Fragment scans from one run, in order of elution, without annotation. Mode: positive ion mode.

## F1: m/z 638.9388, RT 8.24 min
- big peaks [over 50%]: 117.094 612.416 175.137
- mid-size peaks [10 to 50%]: 389.219 447.257 157.128 612.919 635.428 563.342 621.380 389.252 117.060 186.127 505.311 233.176 613.412 635.916 313.198 447.296 331.176 637.435 636.419 108.089 371.247 390.254 636.068 131.074 115.080

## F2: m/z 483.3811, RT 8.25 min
- big peaks [over 50%]: 483.383 481.367

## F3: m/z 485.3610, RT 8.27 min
- big peaks [over 50%]: 485.362
- mid-size peaks [10 to 50%]: 483.384

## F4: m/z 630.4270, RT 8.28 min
- big peaks [over 50%]: 175.138 389.216 447.256 621.385 506.297 627.416 117.060 117.095 563.342 505.292 627.921
- mid-size peaks [10 to 50%]: 175.103 626.896 628.390 99.086 563.384 87.048 115.080 628.455 448.259 331.175 564.356 233.179 628.722 609.374 390.220 591.385 628.909

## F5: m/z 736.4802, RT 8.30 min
- big peaks [over 50%]: 736.478
- small peaks [up to 10%]: 175.135 117.095 579.334 157.108 233.179 389.254 99.084 186.125 405.212 695.423 115.080 313.202 637.373 463.253 331.211 103.042 521.297 447.295 638.377 108.090 371.242 347.171 505.333 696.423 255.161 337.269 215.149

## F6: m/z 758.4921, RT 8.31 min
- big peaks [over 50%]: 758.491
- small peaks [up to 10%]: 117.094 175.136 389.254 157.107 233.179 447.292 186.126 681.402 507.275 99.084 313.202 623.363 505.333 739.450 157.125 131.072 115.079 565.323 391.193 563.378 621.419 740.459 291.219 331.215 235.123 176.139 679.460

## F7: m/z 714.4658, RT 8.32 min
- big peaks [over 50%]: 714.466
- small peaks [up to 10%]: 117.095 175.137 593.351 447.300 389.254 361.187 477.267 709.429 157.126 419.230 157.107 651.397 103.043 535.310 233.175 313.202 186.125 99.085 87.049 685.472 505.333 331.212 115.080 710.438 255.158 131.076 147.069

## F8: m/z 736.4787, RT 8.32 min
- big peaks [over 50%]: 736.479
- small peaks [up to 10%]: 117.095 175.137 157.109 233.179 186.127 447.294 521.294 637.377 405.211 389.251 695.419 505.338 579.338 99.085 463.257 313.202 696.434 115.079 347.170 103.043 165.085 580.338 255.161 563.378 133.089 81.036 176.136

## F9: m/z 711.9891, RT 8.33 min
- big peaks [over 50%]: 117.095 175.137 708.468 419.225 709.437
- mid-size peaks [10 to 50%]: 103.043 447.293 157.125 535.311 186.127 233.176 593.353 157.107 115.080 477.265 651.396 389.255 505.334 99.086 710.437 361.188 313.204 685.462 255.159 371.242 331.211 87.048 685.969

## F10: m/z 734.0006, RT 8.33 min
- big peaks [over 50%]: 730.491 117.095 175.136 730.994
- mid-size peaks [10 to 50%]: 695.423 233.178 637.376 389.251 729.988 157.128 108.089 306.280 186.128 115.079 405.212 157.107 521.295 331.214 103.043 313.202 579.346 347.172 707.482 463.254 307.283 563.373 447.294 429.289

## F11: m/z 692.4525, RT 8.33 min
- big peaks [over 50%]: 692.453
- small peaks [up to 10%]: 117.095 175.136 433.242 233.178 607.370 103.043 689.445 491.280 375.200 549.326 115.080 389.256 663.956 157.125 665.404 447.295 505.338 161.085 663.457 656.442 313.207 87.049 99.084 186.128 157.107 331.208 179.101

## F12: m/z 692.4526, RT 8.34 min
- big peaks [over 50%]: 692.453
- small peaks [up to 10%]: 117.095 175.137 433.241 665.407 233.177 491.283 663.957 375.199 607.370 389.256 549.328 103.044 99.085 115.078 157.124 186.126 157.109 331.208 447.296 689.448 563.381 161.085 371.244 505.332 313.201 81.034 179.102

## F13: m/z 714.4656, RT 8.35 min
- big peaks [over 50%]: 714.466
- small peaks [up to 10%]: 175.136 117.095 447.294 709.436 651.392 593.348 535.309 233.178 389.251 157.108 186.128 477.271 157.123 685.465 419.229 505.338 215.149 103.042 361.183 313.200 331.213 205.108 255.162 710.439 685.970 652.392 81.036

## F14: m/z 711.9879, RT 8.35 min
- big peaks [over 50%]: 117.095 708.476 175.135 709.443 103.043 389.252
- mid-size peaks [10 to 50%]: 99.085 709.124 233.179 593.350 157.125 708.981 651.392 419.228 477.267 447.298 685.460 147.069 205.112 331.208 708.792 157.109 87.049 505.339 535.310 361.186 108.090 313.199

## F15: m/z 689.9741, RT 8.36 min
- big peaks [over 50%]: 117.095 175.137 549.326 686.455 665.411 607.366
- mid-size peaks [10 to 50%]: 663.447 375.198 433.243 389.254 157.108 447.294 157.124 103.043 491.285 233.176 115.078 313.200 108.090 99.085 331.212 371.242 505.329 666.413 434.247 186.128 687.452 118.099

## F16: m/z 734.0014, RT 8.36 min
- big peaks [over 50%]: 730.491
- mid-size peaks [10 to 50%]: 730.990 117.095 175.137 729.995 233.178 731.495 306.282
- small peaks [up to 10%]: 389.251 695.425 157.125 186.127 99.084 347.172 103.043 505.334 637.370 405.204 463.251 177.120 447.303 108.089 131.072 638.392 307.283 89.063 521.296 115.076

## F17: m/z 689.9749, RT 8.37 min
- big peaks [over 50%]: 117.095 175.136 103.043 433.245 375.202
- mid-size peaks [10 to 50%]: 99.085 686.462 389.253 233.177 313.201 607.367 663.453 491.282 447.295 115.079 157.126 663.946 665.408 686.965 157.107 317.162 549.326 87.048 161.084 186.128 505.335 687.453 331.210

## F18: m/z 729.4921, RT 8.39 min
- big peaks [over 50%]: 729.491
- small peaks [up to 10%]: 175.136 306.280 117.094 131.075 725.960 389.251 233.177 505.342 157.108 447.295 623.401 681.442 99.085 103.044 449.270 186.127 565.358 637.373 692.453 507.319 521.301 307.287 333.194 726.443 87.047 391.236 331.214

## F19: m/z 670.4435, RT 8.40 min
- big peaks [over 50%]: 670.440
- small peaks [up to 10%]: 175.137 117.096 233.178 563.343 641.439 389.254 447.294 389.220 99.085 255.158 505.329 447.256 505.305 621.389 667.488 157.107 133.088 641.943 87.049 115.080 117.059 668.481 157.126 175.100 108.090 313.198 667.423

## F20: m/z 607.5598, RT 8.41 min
- big peaks [over 50%]: 369.354
- mid-size peaks [10 to 50%]: 606.050 117.095 370.358 505.340 447.295 175.138 257.232 189.169 149.137 135.121 563.380 243.214 389.253 331.216 604.431 99.085 217.199 137.137 131.074 285.262 259.245 123.122 191.185 179.183 229.199 121.105 605.413

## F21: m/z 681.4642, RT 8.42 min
- big peaks [over 50%]: 679.443 679.776
- mid-size peaks [10 to 50%]: 175.137 117.095 678.432 233.179 549.325 103.045 678.957 477.304 677.926 87.048 161.087
- small peaks [up to 10%]: 419.270 641.931 433.241 665.415 375.206 678.746 99.085 491.286 607.374 505.343 133.090 651.428 157.128 157.109 535.344

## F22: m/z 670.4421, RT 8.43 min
- big peaks [over 50%]: 670.441
- small peaks [up to 10%]: 117.096 175.136 641.435 389.252 505.337 505.304 447.259 447.295 117.059 563.342 389.217 621.382 186.129 99.084 331.174 641.940 233.179 313.202 642.440 667.494 668.072 87.049 157.107 115.081 331.212 255.160 371.242

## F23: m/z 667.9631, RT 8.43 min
- big peaks [over 50%]: 665.102 664.766 117.095 175.137 665.433
- mid-size peaks [10 to 50%]: 641.440 664.444 447.262 447.292 389.216 641.940 389.255 665.769 621.379 505.302 563.347 157.125 331.210 115.078 642.437 186.126 117.059 313.206 233.179 99.085 622.391 157.112 313.168

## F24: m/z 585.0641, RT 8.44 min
- big peaks [over 50%]: 447.293 117.096 389.254 175.137 553.320 583.391 582.389 331.212 437.238
- mid-size peaks [10 to 50%]: 133.091 495.280 563.382 177.114 371.244 313.200 491.314 520.329 448.294 89.065 99.085 505.340 519.258 433.272 233.178 390.253 506.345

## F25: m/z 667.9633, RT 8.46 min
- big peaks [over 50%]: 665.102 665.429 664.764
- mid-size peaks [10 to 50%]: 175.136 117.095 641.945 665.773 641.437 664.957 447.263 664.452 389.253 233.178 389.217 621.381 563.338 447.295 505.301 117.058 157.124 313.200 331.213 371.246 331.179 666.096 99.085 642.457 255.159

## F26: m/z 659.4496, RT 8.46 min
- big peaks [over 50%]: 175.136 447.256 621.382 656.435 117.060 117.096 505.305 563.342 233.180 115.079 133.089
- mid-size peaks [10 to 50%]: 157.124 389.222 389.256 157.109 656.934 657.445 448.263 99.084 655.913 137.111 89.063 564.351 537.332 331.201 87.049 390.222 635.749

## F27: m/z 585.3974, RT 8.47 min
- big peaks [over 50%]: 389.254 583.395 582.384 117.094 563.379 331.209 133.088 447.291 553.318 175.135 437.237
- mid-size peaks [10 to 50%]: 313.200 89.063 144.082 404.241 99.085 505.329 233.178 371.244 549.345 519.259

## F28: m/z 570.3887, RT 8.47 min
- big peaks [over 50%]: 447.296 389.255 393.211 117.093 313.200 175.139 567.353 505.331 133.089 331.211
- mid-size peaks [10 to 50%]: 563.380 527.324 233.177 371.238 509.291 451.254 390.258 568.343 157.124 567.679 255.161 115.079 469.292 545.367 81.035 89.062 556.354 498.318

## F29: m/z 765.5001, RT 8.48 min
- big peaks [over 50%]: 765.500
- small peaks [up to 10%]: 117.095 175.136 389.252 447.295 753.462 103.043 157.108 463.252 637.380 186.127 505.337 157.125 695.419 579.337 87.049 313.202 331.211 521.297 99.084 115.078 347.176 621.419 233.177 405.214 763.507 291.220 563.378

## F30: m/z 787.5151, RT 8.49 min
- big peaks [over 50%]: 787.514
- small peaks [up to 10%]: 175.136 117.095 233.178 186.128 389.254 157.124 447.294 681.402 313.199 157.109 739.452 391.198 507.280 215.149 623.360 331.210 99.085 449.237 563.380 505.337 131.072 103.044 235.119 177.118 87.049 429.286 333.156

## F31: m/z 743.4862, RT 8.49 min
- big peaks [over 50%]: 743.487
- small peaks [up to 10%]: 175.136 117.095 157.126 157.109 103.042 447.292 505.338 233.177 709.437 389.249 651.395 535.311 99.084 419.226 477.268 115.079 593.355 186.127 361.185 710.436 331.212 87.049 147.069 594.357 215.149 714.481 371.243

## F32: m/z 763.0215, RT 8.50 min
- big peaks [over 50%]: 175.136 759.511 117.094
- mid-size peaks [10 to 50%]: 233.177 103.043 447.294 157.126 753.453 115.079 389.251 186.129 463.250 579.337 99.083 695.422 637.375 347.169 760.025 505.341 759.021 331.211 87.046 521.293 215.148 108.090 191.095 291.219 754.472

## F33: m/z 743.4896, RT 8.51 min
- big peaks [over 50%]: 743.488
- small peaks [up to 10%]: 117.094 175.137 389.254 233.177 709.439 477.269 651.396 99.084 593.353 419.228 505.334 361.188 447.297 186.127 535.311 103.042 157.125 331.212 157.107 313.204 371.245 87.049 563.381 215.148 172.094 710.436 303.145

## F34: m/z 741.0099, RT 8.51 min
- big peaks [over 50%]: 175.136 117.096 447.296 157.125 233.179 737.497
- mid-size peaks [10 to 50%]: 186.128 651.396 103.042 389.251 535.311 593.354 99.085 709.438 477.267 505.334 361.184 331.214 157.108 291.222 313.202 738.001 205.111 714.482 87.048 108.089 710.438 371.245

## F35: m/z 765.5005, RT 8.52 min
- big peaks [over 50%]: 765.502
- small peaks [up to 10%]: 117.095 175.136 233.178 695.426 447.295 99.085 186.127 157.107 753.463 157.126 389.252 463.256 331.215 405.213 637.378 579.340 215.149 133.089 505.339 347.171 81.036 754.468 521.291 255.161 563.380 371.245 313.202

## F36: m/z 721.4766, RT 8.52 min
- big peaks [over 50%]: 721.474
- small peaks [up to 10%]: 117.095 175.137 233.179 447.293 665.407 389.253 103.043 491.284 157.109 607.369 115.079 186.128 375.198 215.146 99.083 549.328 331.212 433.245 313.200 718.460 179.102 87.049 161.084 505.346 255.158 718.798 291.217

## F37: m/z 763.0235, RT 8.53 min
- big peaks [over 50%]: 759.514 117.095
- mid-size peaks [10 to 50%]: 175.136 760.016 115.079 389.253 99.086 233.178 103.043 753.470 637.378 759.024 447.296 695.424 186.127 521.294 157.126 760.518 108.091 579.334 87.048 405.210 505.337 215.150 157.108 563.378 371.246 463.253

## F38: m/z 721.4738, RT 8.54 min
- big peaks [over 50%]: 721.475
- small peaks [up to 10%]: 117.095 175.136 389.253 375.201 447.295 103.043 433.245 607.366 549.327 491.283 99.085 157.110 665.410 233.177 505.333 157.124 313.203 331.212 718.463 186.127 692.974 621.422 87.048 718.794 115.079 666.411 429.286

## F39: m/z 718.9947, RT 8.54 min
- big peaks [over 50%]: 117.095 175.137
- mid-size peaks [10 to 50%]: 433.242 233.179 447.295 108.090 389.255 607.368 491.286 313.201 331.211 103.043 549.326 186.130 505.337 99.085 715.461 157.109 375.200 563.379 115.080 157.125 665.408 161.085 87.048 692.977 692.469 101.100

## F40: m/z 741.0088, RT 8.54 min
- big peaks [over 50%]: 737.500 117.095 175.136 157.127
- mid-size peaks [10 to 50%]: 709.435 447.299 233.179 361.187 738.007 651.395 99.083 419.227 738.500 103.043 593.356 389.253 115.079 535.307 186.128 87.049 477.270 737.003 331.212 313.202 505.338 157.106 172.094 563.384

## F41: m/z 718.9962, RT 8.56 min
- big peaks [over 50%]: 117.095 175.137 715.483
- mid-size peaks [10 to 50%]: 233.179 447.296 549.320 99.085 103.043 433.242 389.252 491.284 157.125 313.198 665.411 607.374 186.127 505.333 692.476 161.086 179.102 375.200 133.091 157.110 108.090 715.989 371.241 115.079 550.320

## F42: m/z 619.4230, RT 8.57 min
- big peaks [over 50%]: 117.096 133.089 563.376 389.256 175.137
- mid-size peaks [10 to 50%]: 447.301 505.337 89.063 597.345 616.391 157.125 233.177 177.113 313.200 426.249 542.337 99.083 583.392 455.278 115.078 87.048 108.089 616.061 616.735 433.277 617.428 448.301

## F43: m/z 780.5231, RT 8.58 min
- big peaks [over 50%]: 780.524
- small peaks [up to 10%]: 117.096 778.872 175.137 447.293 725.473 389.254 157.125 233.178 157.106 186.126 313.202 777.494 493.300 609.388 667.425 776.986 115.078 87.048 99.084 377.218 551.344 331.211 505.338 177.118 435.258 151.088 133.090

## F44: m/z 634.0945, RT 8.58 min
- big peaks [over 50%]: 117.095 447.297 389.253 505.335 563.376
- mid-size peaks [10 to 50%]: 175.138 621.420 157.106 331.214 313.200 233.179 133.090 448.298 115.079 390.257 371.240 506.340 535.330 622.418 477.285 99.084 564.374 429.281 525.293 255.159 583.326 593.371 166.095

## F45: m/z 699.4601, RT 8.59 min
- big peaks [over 50%]: 699.460
- small peaks [up to 10%]: 117.095 175.136 389.250 157.108 233.179 670.453 99.086 679.417 331.215 505.295 563.348 447.257 89.064 389.217 670.958 133.090 313.203 447.287 621.377 697.418 87.048 108.088 680.423 117.056 579.372 115.077 696.463

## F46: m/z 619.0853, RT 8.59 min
- big peaks [over 50%]: 175.136 389.253 447.291 117.095 505.341 481.264
- mid-size peaks [10 to 50%]: 133.090 99.084 371.247 313.201 484.300 597.342 539.300 331.216 87.048 513.318 542.344 616.060 506.341 186.127 563.376 255.161 115.079 448.298 616.401 233.175 615.584 617.447

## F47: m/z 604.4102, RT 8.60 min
- big peaks [over 50%]: 117.095 389.254 447.295
- mid-size peaks [10 to 50%]: 175.137 563.380 553.325 495.276 505.335 437.238 601.384 331.212 177.117 313.200 133.090 157.110 371.242 144.082 433.266 99.085 115.080 404.238 578.359 520.323 462.779

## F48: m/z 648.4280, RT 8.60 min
- big peaks [over 50%]: 648.427
- mid-size peaks [10 to 50%]: 612.414 612.918 645.415 645.078 645.470 117.096
- small peaks [up to 10%]: 389.253 613.422 644.744 646.473 175.137 645.742 447.294 505.331 563.387 233.179 461.275 646.071 331.208 87.048 131.071 621.420 403.230 646.424 646.738 99.086 613.919

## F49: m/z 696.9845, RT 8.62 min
- big peaks [over 50%]: 117.095 175.137 117.058
- mid-size peaks [10 to 50%]: 693.471 389.217 679.423 233.179 389.252 670.457 505.302 157.109 157.125 447.255 621.384 99.084 447.296 563.363 670.955 331.214 313.203 133.090 186.127 622.382 115.078 448.293 371.246 680.432 87.048

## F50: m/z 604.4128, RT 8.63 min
- big peaks [over 50%]: 389.254 447.294 117.095 505.340 331.211
- mid-size peaks [10 to 50%]: 175.137 462.288 437.239 553.321 601.730 87.050 495.282 563.380 601.393 233.179 115.079 549.344 133.091 604.408 177.115 433.270 144.081 89.066 313.200 157.126 375.217 578.372 404.243

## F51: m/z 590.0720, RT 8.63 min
- big peaks [over 50%]: 447.294 117.094 389.254 505.337 175.137 133.090 371.240
- mid-size peaks [10 to 50%]: 89.063 331.210 115.080 567.337 313.199 87.050 563.379 509.294 587.047 393.214 157.125 451.253 233.176 394.215 586.713 469.288 448.294 498.316 587.381 353.206 429.286

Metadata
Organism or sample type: Mus musculus
Mass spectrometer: impact
Preparation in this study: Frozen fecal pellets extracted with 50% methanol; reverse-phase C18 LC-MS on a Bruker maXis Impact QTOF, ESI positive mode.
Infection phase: post
Extract: 50% methanol
Method: LC-MS C18 positive ESI, maXis Impact
Material: feces
Latitude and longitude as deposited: 32.84 N, 117.26 W
Health: Chagas disease (infected)
Treatment: Trypanosoma cruzi infection (CL+Luc)
Time: day 28 post-infection
Tags: Chagas, fecal, Trypanosoma cruzi
